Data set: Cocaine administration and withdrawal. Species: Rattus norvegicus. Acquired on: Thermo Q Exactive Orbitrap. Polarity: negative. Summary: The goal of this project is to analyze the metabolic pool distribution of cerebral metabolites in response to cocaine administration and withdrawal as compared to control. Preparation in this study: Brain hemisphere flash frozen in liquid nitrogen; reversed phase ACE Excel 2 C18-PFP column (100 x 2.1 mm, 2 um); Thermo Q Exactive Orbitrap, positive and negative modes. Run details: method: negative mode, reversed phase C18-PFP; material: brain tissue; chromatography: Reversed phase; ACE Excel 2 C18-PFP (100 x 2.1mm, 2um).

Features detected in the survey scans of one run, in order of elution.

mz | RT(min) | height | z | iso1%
643.2 | 5.95 | 1.3e4 | - | -
941.7 | 5.95 | 1.3e4 | - | -
802.7 | 5.95 | 1.3e4 | - | -
986.9 | 5.95 | 1.0e4 | - | -
810.9 | 5.95 | 6.9e3 | - | -
123.0 | 5.95 | 6.7e3 | - | -
419.5 | 5.96 | 1.7e4 | - | -
423.3 | 5.96 | 1.5e4 | - | -
733.5 | 5.96 | 1.2e4 | - | -
987.9 | 5.96 | 1.1e4 | - | -
996.2 | 5.96 | 1.1e4 | - | -
851.7 | 5.96 | 1.0e4 | - | -
772.3 | 5.96 | 1.0e4 | - | -
644.1 | 5.96 | 9.5e3 | - | -
617.2 | 5.96 | 8.6e3 | - | -
841.5 | 5.96 | 7.9e3 | - | -
801.1 | 5.96 | 6.9e3 | - | -
755.8 | 5.96 | 6.8e3 | - | -
87.0 | 5.96 | 6.5e3 | - | -
189.0 | 5.96 | 6.0e3 | - | -
316.3 | 5.96 | 6.0e3 | - | -
161.1 | 5.96 | 5.9e3 | - | -
857.2 | 5.97 | 3.6e4 | - | -
299.2 | 5.97 | 2.3e4 | 1 | 25
863.4 | 5.97 | 2.2e4 | - | -
914.7 | 5.97 | 2.0e4 | - | -
888.8 | 5.97 | 1.3e4 | - | -
887.8 | 5.97 | 1.1e4 | - | -
250.5 | 5.97 | 8.6e3 | - | -
958.6 | 5.97 | 8.6e3 | - | -
703.5 | 5.97 | 8.2e3 | - | -
361.3 | 5.97 | 6.1e3 | - | -
906.2 | 5.97 | 1.4e4 | - | -
848.7 | 5.97 | 1.2e4 | - | -
862.3 | 5.97 | 1.1e4 | - | -
835.9 | 5.97 | 7.9e3 | - | -
381.4 | 5.97 | 6.5e3 | - | -
934.1 | 5.97 | 6.1e3 | - | -
903.2 | 5.98 | 2.2e4 | 1 | 69
536.6 | 5.98 | 1.4e4 | - | -
726.6 | 5.98 | 1.2e4 | - | -
897.8 | 5.98 | 1.2e4 | - | -
817.1 | 5.98 | 1.1e4 | - | -
940.8 | 5.98 | 1.1e4 | - | -
837.9 | 5.98 | 1.0e4 | - | -
709.9 | 5.98 | 8.8e3 | - | -
754.6 | 5.98 | 7.7e3 | 1 | 74
605.2 | 5.98 | 7.3e3 | - | -
440.3 | 5.98 | 6.6e3 | - | -
335.4 | 5.98 | 6.4e3 | - | -
384.8 | 5.98 | 6.0e3 | - | -
364.5 | 5.99 | 1.9e4 | 1 | 38
804.3 | 5.99 | 1.1e4 | - | -
764.6 | 5.99 | 1.1e4 | - | -
992.6 | 5.99 | 1.0e4 | - | -
711.2 | 5.99 | 7.7e3 | - | -
853.6 | 5.99 | 7.3e3 | - | -
899.4 | 6.00 | 1.7e4 | 1 | 45
603.7 | 6.00 | 1.5e4 | 1 | 58
666.0 | 6.00 | 1.4e4 | 1 | 47
982.3 | 6.00 | 1.1e4 | - | -
805.4 | 6.00 | 1.1e4 | - | -
933.7 | 6.00 | 1.0e4 | - | -
855.5 | 6.00 | 9.8e3 | - | -
556.4 | 6.00 | 7.0e3 | - | -
566.5 | 6.00 | 6.6e3 | 1 | 54
988.7 | 6.00 | 5.9e3 | - | -
595.4 | 6.00 | 1.9e4 | - | -
452.4 | 6.00 | 1.9e4 | 1 | 26
989.8 | 6.00 | 1.7e4 | - | -
824.0 | 6.00 | 1.6e4 | - | -
435.4 | 6.00 | 1.6e4 | - | -
889.4 | 6.00 | 1.2e4 | - | -
171.1 | 6.00 | 1.1e4 | - | -
604.0 | 6.00 | 1.0e4 | - | -
656.1 | 6.00 | 7.9e3 | - | -
785.8 | 6.00 | 6.9e3 | - | -
990.8 | 6.01 | 3.3e4 | - | -
647.8 | 6.01 | 2.8e4 | - | -
790.5 | 6.01 | 2.6e4 | - | -
794.9 | 6.01 | 2.4e4 | - | -
915.7 | 6.01 | 1.9e4 | - | -
694.4 | 6.01 | 1.2e4 | - | -
912.0 | 6.01 | 9.2e3 | - | -
169.2 | 6.01 | 8.3e3 | - | -
999.6 | 6.01 | 7.4e3 | - | -
436.7 | 6.01 | 7.4e3 | - | -
599.2 | 6.01 | 7.2e3 | - | -
412.5 | 6.01 | 6.3e3 | - | -
923.3 | 6.01 | 6.1e3 | - | -
617.0 | 6.01 | 6.1e3 | - | -
555.7 | 6.01 | 6.0e3 | - | -
744.4 | 6.01 | 5.7e3 | - | -
757.9 | 6.01 | 5.3e3 | - | -
898.5 | 6.02 | 3.1e4 | - | -
990.3 | 6.02 | 2.4e4 | - | -
816.3 | 6.02 | 2.0e4 | - | -
904.7 | 6.02 | 1.9e4 | - | -
856.7 | 6.02 | 1.7e4 | - | -
792.6 | 6.02 | 1.7e4 | - | -
849.7 | 6.02 | 1.7e4 | - | -
883.8 | 6.02 | 1.6e4 | - | -
839.5 | 6.02 | 1.5e4 | - | -
657.5 | 6.02 | 1.3e4 | - | -
993.2 | 6.02 | 9.5e3 | - | -
777.8 | 6.02 | 9.3e3 | - | -
872.1 | 6.02 | 8.5e3 | - | -
328.4 | 6.02 | 7.6e3 | - | -
680.0 | 6.02 | 7.4e3 | - | -
651.6 | 6.02 | 6.9e3 | - | -
922.6 | 6.02 | 5.8e3 | - | -
707.0 | 6.02 | 5.4e3 | - | -
879.8 | 6.03 | 2.5e4 | - | -
637.1 | 6.03 | 2.4e4 | - | -
396.2 | 6.03 | 1.7e4 | - | -
917.4 | 6.03 | 1.4e4 | - | -
941.3 | 6.03 | 1.2e4 | - | -
913.1 | 6.03 | 1.2e4 | - | -
521.6 | 6.03 | 8.1e3 | - | -
145.0 | 6.03 | 6.8e3 | - | -
587.5 | 6.03 | 5.8e3 | - | -
875.7 | 6.03 | 2.5e4 | - | -
803.8 | 6.03 | 2.1e4 | - | -
741.5 | 6.03 | 1.9e4 | - | -
898.2 | 6.03 | 1.6e4 | - | -
813.7 | 6.03 | 1.0e4 | - | -
852.4 | 6.03 | 6.7e3 | - | -
506.6 | 6.03 | 6.2e3 | - | -
325.3 | 6.04 | 2.8e4 | 1 | 37
891.7 | 6.04 | 2.0e4 | - | -
878.6 | 6.04 | 1.8e4 | - | -
824.4 | 6.04 | 1.7e4 | - | -
793.5 | 6.04 | 1.5e4 | - | -
805.9 | 6.04 | 1.3e4 | - | -
888.2 | 6.04 | 1.2e4 | - | -
969.9 | 6.04 | 1.2e4 | - | -
787.3 | 6.04 | 6.2e3 | - | -
960.8 | 6.04 | 5.6e3 | - | -
658.9 | 6.05 | 2.2e4 | - | -
905.4 | 6.05 | 1.5e4 | - | -
697.4 | 6.05 | 1.4e4 | - | -
696.5 | 6.05 | 1.3e4 | - | -
451.5 | 6.05 | 1.1e4 | - | -
945.1 | 6.05 | 1.1e4 | - | -
996.7 | 6.05 | 9.5e3 | - | -
695.4 | 6.05 | 9.2e3 | - | -
448.4 | 6.05 | 8.3e3 | - | -
607.1 | 6.05 | 7.9e3 | - | -
780.5 | 6.05 | 7.3e3 | - | -
967.6 | 6.05 | 6.8e3 | - | -
472.3 | 6.05 | 6.6e3 | - | -
609.0 | 6.05 | 6.5e3 | - | -
721.7 | 6.05 | 5.6e3 | - | -
658.6 | 6.06 | 2.6e4 | - | -
880.2 | 6.06 | 1.8e4 | - | -
791.4 | 6.06 | 1.6e4 | - | -
823.6 | 6.06 | 1.5e4 | - | -
802.4 | 6.06 | 1.5e4 | - | -
931.0 | 6.06 | 1.5e4 | - | -
953.9 | 6.06 | 1.3e4 | - | -
854.7 | 6.06 | 1.2e4 | - | -
393.4 | 6.06 | 1.1e4 | - | -
683.7 | 6.06 | 9.8e3 | - | -
402.4 | 6.06 | 8.9e3 | - | -
678.8 | 6.06 | 7.7e3 | 1 | 68
993.6 | 6.06 | 6.9e3 | 1 | 87
829.4 | 6.06 | 3.3e4 | 1 | 65
329.4 | 6.06 | 2.9e4 | - | -
804.2 | 6.06 | 2.2e4 | - | -
903.3 | 6.06 | 2.2e4 | - | -
801.8 | 6.06 | 1.8e4 | - | -
817.4 | 6.06 | 1.4e4 | - | -
643.2 | 6.06 | 1.3e4 | - | -
806.2 | 6.06 | 1.2e4 | - | -
918.5 | 6.06 | 1.0e4 | - | -
777.4 | 6.06 | 1.0e4 | - | -
901.1 | 6.06 | 6.9e3 | - | -
737.4 | 6.06 | 6.7e3 | - | -
617.7 | 6.06 | 6.4e3 | - | -
628.5 | 6.06 | 6.3e3 | - | -
239.2 | 6.06 | 6.2e3 | - | -
894.1 | 6.07 | 2.6e4 | - | -
820.4 | 6.07 | 1.8e4 | - | -
794.5 | 6.07 | 1.5e4 | - | -
800.3 | 6.07 | 1.3e4 | - | -
213.2 | 6.07 | 9.4e3 | - | -
991.7 | 6.07 | 8.1e3 | - | -
355.9 | 6.07 | 6.4e3 | - | -
740.5 | 6.08 | 3.3e4 | - | -
914.1 | 6.08 | 1.4e4 | - | -
776.3 | 6.08 | 1.2e4 | - | -
645.0 | 6.08 | 1.1e4 | - | -
731.6 | 6.08 | 1.1e4 | - | -
702.6 | 6.08 | 1.1e4 | - | -
779.3 | 6.08 | 8.7e3 | - | -
681.6 | 6.08 | 8.0e3 | - | -
523.5 | 6.08 | 8.0e3 | - | -
755.6 | 6.08 | 8.0e3 | 1 | 68
228.6 | 6.08 | 7.1e3 | - | -
673.1 | 6.08 | 6.6e3 | - | -
